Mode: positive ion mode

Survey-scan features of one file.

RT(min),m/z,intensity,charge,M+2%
16.48,291.253,5.5e1,-,-
16.48,456.443,5.4e1,-,-
16.48,402.291,4.6e1,-,-
16.48,723.627,3.8e1,-,-
16.49,664.651,1.3e2,-,-
16.49,571.459,1.2e2,-,-
16.49,454.364,1.2e2,-,-
16.49,698.601,1.1e2,-,-
16.49,583.582,1.0e2,-,-
16.49,513.409,9.9e1,-,-
16.49,750.524,9.4e1,-,-
16.49,475.391,8.4e1,-,-
16.49,681.578,6.7e1,-,-
16.49,926.246,4.3e1,-,-
16.50,535.486,1.5e2,-,-
16.50,714.553,1.1e2,-,-
16.50,635.613,1.1e2,-,-
16.50,610.502,6.5e1,-,-
16.50,716.684,5.9e1,-,-
16.50,570.586,5.6e1,-,-
16.50,514.523,5.3e1,-,-
16.50,217.108,5.0e1,-,-
16.50,719.695,3.7e1,-,-
16.50,395.328,3.3e1,-,-
16.51,610.601,1.6e2,-,-
16.51,714.565,1.2e2,-,-
16.51,649.619,1.0e2,-,-
16.51,459.349,9.2e1,-,-
16.52,705.499,1.5e2,-,-
16.52,584.494,1.3e2,-,-
16.52,366.313,9.3e1,-,-
16.52,470.456,8.5e1,-,-
16.52,667.547,7.2e1,-,-
16.52,429.311,6.2e1,-,-
16.52,507.451,1.2e2,-,-
16.52,559.476,1.2e2,-,-
16.52,449.367,1.2e2,-,-
16.52,726.621,8.9e1,-,-
16.52,443.329,8.6e1,-,-
16.52,661.629,6.5e1,-,-
